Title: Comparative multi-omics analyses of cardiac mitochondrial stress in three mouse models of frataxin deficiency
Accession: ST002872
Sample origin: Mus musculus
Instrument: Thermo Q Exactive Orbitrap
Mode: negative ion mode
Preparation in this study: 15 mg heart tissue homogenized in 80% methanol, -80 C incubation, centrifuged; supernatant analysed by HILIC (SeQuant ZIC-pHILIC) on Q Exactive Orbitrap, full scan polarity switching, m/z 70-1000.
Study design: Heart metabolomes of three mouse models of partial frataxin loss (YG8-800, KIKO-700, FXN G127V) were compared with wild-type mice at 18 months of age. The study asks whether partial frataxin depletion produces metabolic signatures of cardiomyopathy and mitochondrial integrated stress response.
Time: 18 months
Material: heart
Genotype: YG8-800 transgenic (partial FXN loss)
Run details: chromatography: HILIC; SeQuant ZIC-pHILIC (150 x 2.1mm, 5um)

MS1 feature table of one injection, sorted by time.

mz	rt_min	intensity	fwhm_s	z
80.002	19.05	2.6e5	27	-
112.015	19.05	2.5e5	26	-
123.031	19.05	2.5e5	26	-
192.041	19.05	2.5e5	14	-
122.000	19.05	2.3e5	26	-
159.031	19.05	2.3e5	14	-
183.077	19.05	2.3e5	15	-
124.999	19.05	2.3e5	26	-
210.052	19.05	2.2e5	19	-
184.036	19.05	2.1e5	19	-
206.057	19.05	2.0e5	15	-
128.010	19.05	2.0e5	33	-
155.010	19.05	2.0e5	27	-
142.062	19.05	1.9e5	14	-
173.057	19.05	1.9e5	26	-
163.026	19.05	1.8e5	14	-
148.015	19.05	1.8e5	14	-
187.036	19.05	1.8e5	27	-
144.041	19.05	1.7e5	14	-
197.068	19.05	1.7e5	15	-
151.026	19.05	1.7e5	26	-
186.052	19.05	1.6e5	19	-
178.026	19.05	1.6e5	19	-
109.015	19.05	1.6e5	27	-
228.063	19.05	1.4e5	19	-
240.063	19.05	1.4e5	17	-
187.072	19.05	1.3e5	14	-
112.028	19.05	1.3e5	27	-
174.031	19.05	1.2e5	19	-
222.052	19.05	1.1e5	19	-
172.036	19.05	1.1e5	27	-
105.009	19.05	1.1e5	26	-
170.021	19.05	1.1e5	16	-
140.010	19.05	1.1e5	19	-
139.999	19.05	1.0e5	27	-
247.084	19.05	9.8e4	11	-
249.063	19.05	9.7e4	12	-
283.068	19.05	9.7e4	14	-
265.058	19.05	9.4e4	17	-
234.063	19.05	9.0e4	16	-
268.069	19.05	8.9e4	10	-
107.997	19.05	8.9e4	27	-
189.052	19.05	8.9e4	25	-
269.053	19.05	8.6e4	19	-
252.074	19.05	8.4e4	17	-
79.017	19.05	8.3e4	17	-
125.012	19.05	8.1e4	25	-
169.037	19.05	8.0e4	22	-
169.073	19.05	8.0e4	10	-
242.042	19.05	8.0e4	29	-
212.031	19.05	7.5e4	28	-
112.988	19.05	7.5e4	28	-
185.020	19.05	7.4e4	26	-
186.041	19.05	6.9e4	21	-
98.028	19.05	6.9e4	14	-
279.073	19.05	6.6e4	9	-
192.061	19.05	6.4e4	11	-
184.073	19.07	3.0e5	14	-
82.041	19.07	3.0e5	14	-
185.057	19.07	2.8e5	26	-
188.058	19.07	2.2e5	14	-
153.042	19.07	1.9e5	14	-
206.068	19.07	1.6e5	12	-
181.037	19.07	1.4e5	26	-
201.052	19.07	1.4e5	20	-
211.084	19.07	1.3e5	14	-
103.018	19.07	1.1e5	15	-
71.014	19.07	1.1e5	27	-
178.073	19.07	1.1e5	11	-
115.076	19.07	9.3e4	22	-
208.036	19.07	9.0e4	19	-
162.042	19.07	8.6e4	19	-
215.068	19.07	8.0e4	16	-
280.069	19.07	6.6e4	12	-
227.079	19.07	6.3e4	10	-
209.068	19.09	2.9e5	14	-
114.031	19.09	2.9e5	14	-
138.020	19.09	2.8e5	26	-
181.073	19.09	2.8e5	14	-
80.025	19.09	2.8e5	14	-
195.052	19.09	2.8e5	14	-
128.046	19.09	2.7e5	19	-
221.068	19.09	2.6e5	14	-
145.025	19.09	2.6e5	27	-
198.052	19.09	2.5e5	19	-
84.020	19.09	2.5e5	19	-
135.068	19.09	2.5e5	11	-
85.041	19.09	2.3e5	19	-
124.004	19.09	2.3e5	11	-
218.068	19.09	2.3e5	14	-
73.029	19.09	2.3e5	27	-
94.041	19.09	2.2e5	19	-
223.084	19.09	2.1e5	14	-
149.055	19.09	2.1e5	14	-
104.035	19.09	2.1e5	14	-
160.063	19.09	2.1e5	11	-
217.073	19.09	2.0e5	12	-
118.005	19.09	1.9e5	19	-
232.084	19.09	1.9e5	14	-
158.057	19.09	1.8e5	19	-
79.030	19.09	1.8e5	14	-
126.056	19.09	1.5e5	14	-
199.072	19.09	1.5e5	14	-
154.015	19.09	1.5e5	24	-
124.028	19.09	1.5e5	14	-
225.063	19.09	1.5e5	14	-
172.958	19.09	1.4e5	14	-
114.056	19.09	1.4e5	27	-
126.067	19.09	1.4e5	14	-
222.088	19.09	1.4e5	12	-
219.052	19.09	1.4e5	14	-
211.047	19.09	1.4e5	19	-
147.056	19.09	1.4e5	12	-
174.041	19.09	1.3e5	27	-
193.037	19.09	1.3e5	14	-
165.067	19.09	1.3e5	11	-
144.020	19.09	1.2e5	14	-
142.020	19.09	1.2e5	14	-
175.026	19.09	1.1e5	17	-
129.067	19.09	1.1e5	14	-
161.036	19.09	1.1e5	16	-
84.022	19.09	1.0e5	14	-
192.053	19.09	9.6e4	16	-
194.068	19.09	9.6e4	17	-
260.079	19.09	9.3e4	11	-
244.057	19.09	9.2e4	26	-
197.031	19.09	9.1e4	12	-
238.083	19.09	8.9e4	12	-
81.009	19.09	8.7e4	15	-
222.063	19.09	8.3e4	19	-
229.058	19.09	8.3e4	14	-
172.073	19.09	8.0e4	12	-
220.073	19.09	7.9e4	12	-
246.100	19.09	7.6e4	9	-
199.170	19.09	7.1e4	14	-
190.036	19.09	6.8e4	26	-
177.031	19.09	6.4e4	9	-
295.068	19.09	6.1e4	14	-
81.046	19.11	2.3e5	17	-
235.084	19.11	1.8e5	12	-
197.057	19.11	1.3e5	19	-
226.047	19.11	1.2e5	31	-
77.014	19.11	1.2e5	14	-
101.983	19.11	1.1e5	26	-
170.046	19.11	1.0e5	26	-
205.037	19.11	9.6e4	15	-
179.046	19.13	1.9e5	19	-
108.009	19.13	1.4e5	19	-
239.078	19.13	1.2e5	15	-
267.073	19.13	9.7e4	19	-
141.019	19.13	9.1e4	7	-
87.045	19.13	7.9e4	14	-
86.001	19.13	7.3e4	29	-
189.042	19.15	2.5e5	14	-
100.999	19.15	2.4e5	27	-
106.017	19.15	2.1e5	7	-
113.024	19.15	1.8e5	26	-
85.029	19.15	1.5e5	22	-
153.050	19.15	1.3e5	14	-
198.088	19.15	1.2e5	14	-
127.040	19.15	1.1e5	15	-
